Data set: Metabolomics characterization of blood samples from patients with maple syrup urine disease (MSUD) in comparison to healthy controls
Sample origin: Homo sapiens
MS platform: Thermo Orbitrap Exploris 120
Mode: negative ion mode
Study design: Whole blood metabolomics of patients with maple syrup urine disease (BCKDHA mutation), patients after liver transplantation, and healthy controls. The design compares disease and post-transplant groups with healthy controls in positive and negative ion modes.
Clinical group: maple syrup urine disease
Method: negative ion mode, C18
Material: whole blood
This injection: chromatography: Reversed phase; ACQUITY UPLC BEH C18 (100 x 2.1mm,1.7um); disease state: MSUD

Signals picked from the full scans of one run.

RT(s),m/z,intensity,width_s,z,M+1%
116,78.9189,7.6e5,2,-,-
116,98.9392,5.8e5,4,-,-
116,198.8644,5.0e5,5,-,-
116,673.1866,9.3e4,2,-,-
116,199.8646,7.1e4,11,-,-
116,350.9401,5.2e4,8,-,-
116,295.1915,4.6e4,5,-,-
116,274.8765,4.6e4,5,-,-
116,249.5796,1.6e5,2,-,-
116,581.2408,6.6e4,5,-,-
116,193.1234,5.6e4,7,-,-
116,287.1865,5.1e4,11,-,-
116,218.9581,5.3e5,16,-,-
116,173.9548,5.2e5,19,-,-
116,243.1966,3.8e5,2,1,18
116,258.8643,1.6e5,14,-,-
116,275.0574,1.1e5,11,-,-
116,295.1551,4.6e4,7,-,-
117,555.2205,7.6e5,4,1,32
117,216.8538,5.2e5,15,-,-
117,233.0430,1.0e5,19,-,-
117,277.0502,1.0e5,12,-,-
117,449.1500,8.7e4,4,-,-
117,371.2439,7.4e4,6,-,-
117,614.1065,6.6e4,4,-,-
117,283.1095,6.6e4,6,-,-
117,655.1460,6.6e4,3,-,-
117,287.2142,6.4e4,3,-,-
117,541.9453,6.0e4,11,-,-
117,243.9581,5.8e4,14,-,-
117,619.0746,4.9e4,3,-,-
117,209.8227,4.7e4,11,-,-
117,305.0488,4.6e4,3,-,-
117,134.8947,8.1e5,15,-,-
117,80.9168,7.8e5,3,-,-
117,447.1345,6.4e5,2,1,20
117,249.0779,6.1e5,4,-,-
117,89.0244,4.8e5,6,-,-
117,120.0316,4.7e5,3,-,-
117,519.1494,3.5e5,4,1,30
117,228.8750,2.8e5,12,-,-
117,144.9235,2.8e5,15,-,-
117,175.9512,2.4e5,16,-,-
117,156.9447,2.0e5,25,-,-
117,193.0870,1.0e5,3,-,-
117,535.1233,8.2e4,3,-,-
117,244.9545,8.0e4,13,-,-
117,202.8631,7.5e4,13,-,-
117,214.8593,6.9e4,10,-,-
117,285.8778,4.7e4,11,-,-
117,157.1234,6.5e5,1,1,14
117,136.8917,3.0e5,13,-,-
117,217.9617,2.8e5,16,-,-
117,100.9350,2.3e5,1,-,-
117,445.1869,2.3e5,2,1,36
117,277.1810,1.5e5,4,-,-
117,276.0538,1.4e5,17,-,-
117,240.0593,1.4e5,3,-,-
117,172.9567,1.1e5,18,-,-
117,135.8948,1.1e5,12,-,-
117,169.1234,9.7e4,5,-,-
117,262.8957,8.8e4,7,-,-
117,548.2631,7.2e4,7,-,-
117,745.2250,6.4e4,6,-,-
117,431.1712,6.0e4,2,-,-
117,232.9738,5.7e4,12,-,-
117,223.0283,4.1e5,2,-,-
117,100.9314,8.3e4,4,-,-
117,420.8741,7.3e4,9,-,-
117,205.1234,5.1e4,4,-,-
117,225.0252,5.0e4,2,-,-
118,128.9497,4.3e5,4,-,-
118,255.5896,1.5e5,5,-,-
118,538.9487,7.7e4,11,-,-
118,513.9530,5.3e4,9,-,-
118,145.0293,4.7e4,8,-,-
118,232.8676,1.5e5,12,-,-
118,462.9634,1.1e5,2,-,-
118,132.9234,9.1e4,16,-,-
118,569.2363,7.2e4,3,-,-
118,355.2298,6.3e4,4,-,-
118,418.9737,4.9e4,2,-,-
118,98.9392,5.5e5,1,-,-
118,102.9320,2.9e5,16,-,-
118,223.1340,2.0e5,3,1,18
118,299.2229,8.7e4,5,-,-
118,641.0908,7.1e4,47,-,-
118,352.2209,5.4e4,4,-,-
118,78.9189,8.0e5,4,-,-
118,255.0879,5.1e5,4,-,-
118,508.9590,3.0e5,11,1,28
118,511.1831,2.8e5,4,1,29
118,215.1652,2.0e5,4,-,-
118,151.0227,1.4e5,22,-,-
118,114.9493,1.4e5,23,-,-
118,188.9668,1.2e5,14,-,-
118,295.1089,9.9e4,3,-,-
118,327.1352,8.2e4,2,-,-
118,253.1810,8.2e4,5,-,-
118,191.1077,7.9e4,5,-,-
118,498.9301,4.9e4,2,-,-
119,320.9488,7.4e5,11,-,-
119,198.8644,4.9e5,6,-,-
119,309.2072,1.8e5,6,-,-
119,198.9043,1.8e5,14,-,-
119,284.8777,1.8e5,12,-,-
119,498.2896,8.8e4,3,1,41
119,318.9543,8.1e4,9,-,-
119,461.1819,6.3e4,5,-,-
119,289.9455,6.2e4,3,-,-
119,232.8736,5.0e4,12,-,-
119,291.0658,4.8e4,6,-,-
119,202.8570,2.9e5,12,-,-
119,290.0695,7.4e4,9,-,-
119,256.0858,6.5e4,3,-,-
119,297.2072,4.9e4,9,-,-
119,219.8753,2.8e5,16,-,-
119,162.9339,2.2e5,8,-,-
119,448.3070,2.0e5,3,-,-
119,257.2122,1.5e5,3,-,-
119,177.0555,1.0e5,15,-,-
119,313.8531,9.1e4,6,-,-
119,286.8341,8.6e4,11,-,-
119,291.1603,5.7e4,3,-,-
119,322.9473,5.0e4,11,-,-
119,211.1340,7.4e5,3,1,14
119,335.2229,1.9e5,7,1,22
119,277.1446,1.6e5,3,1,21
119,303.9612,8.7e4,31,-,-
119,249.8920,4.9e4,12,-,-
120,80.9168,7.9e5,3,-,-
120,231.8696,6.3e5,13,-,-
120,441.9976,3.5e5,13,1,25
120,321.9487,1.6e5,10,-,-
120,300.8515,1.0e5,10,-,-
120,281.1218,5.7e4,3,-,-
120,429.1918,5.3e4,3,-,-
120,176.0591,5.3e4,10,-,-
120,167.1441,4.9e4,2,-,-
120,216.9219,4.9e4,11,-,-
120,310.2107,4.7e4,2,-,-
120,309.1345,1.6e5,4,1,21
120,396.1427,6.1e4,2,-,-
120,388.9093,5.6e4,14,-,-
120,132.9002,4.7e4,12,-,-
120,247.8924,1.5e5,16,-,-
120,262.0957,1.2e5,5,2,53
120,525.1989,8.9e4,5,-,-
120,222.8408,7.6e4,12,-,-
120,302.9633,7.2e4,18,-,-
120,195.1390,7.1e4,5,-,-
120,183.1390,6.5e4,4,-,-
120,246.8951,6.1e4,15,-,-
120,343.1762,6.0e4,5,-,-
121,99.9257,1.8e5,12,-,-
121,232.0467,1.3e5,19,-,-
121,534.9846,9.3e4,2,-,-
121,312.8553,8.6e4,10,-,-
121,289.0731,5.0e4,9,-,-
121,117.0206,5.0e4,11,-,-
121,463.2704,4.9e4,4,-,-
121,440.0031,4.6e4,11,-,-
121,741.0942,4.6e4,2,-,-
121,257.1759,1.5e5,3,-,-
121,113.9263,1.2e5,15,-,-
121,453.3223,5.6e4,3,-,-
121,226.9092,5.2e4,5,-,-
121,489.2136,1.1e5,7,-,-
121,351.1198,7.6e4,2,-,-
121,117.9191,7.5e4,22,-,-
121,492.2733,7.5e4,3,-,-
121,325.1195,1.1e5,4,-,-
121,207.1390,1.1e5,3,-,-
121,339.1197,4.6e4,1,-,-
122,431.1842,7.7e5,2,1,23
122,128.9497,4.7e5,4,-,-
122,448.1743,4.2e5,3,-,-
122,194.0823,2.8e5,3,-,-
122,251.1323,2.6e5,2,-,-
122,428.8737,2.1e5,3,-,-
122,430.8708,2.1e5,2,-,-
122,295.1374,1.4e5,5,-,-
122,426.8767,1.3e5,2,-,-
122,421.1553,1.0e5,3,-,-
122,471.1962,1.0e5,2,-,-
122,337.2386,9.1e4,8,-,-
122,243.9167,6.2e4,11,-,-
122,316.9078,6.0e4,2,-,-
122,171.1391,5.4e5,4,1,15
122,517.1302,3.0e5,2,1,31
122,132.9426,2.9e5,26,-,-
122,488.8951,8.4e4,4,-,-
122,432.8679,7.8e4,2,-,-
122,490.8921,7.4e4,2,-,-
122,457.2042,6.6e4,4,-,-
122,318.9049,6.3e4,3,-,-
122,201.9516,5.0e4,2,-,-
122,122.0235,4.6e4,21,-,-
122,513.1223,2.7e5,3,1,28
122,283.1374,1.6e5,3,-,-
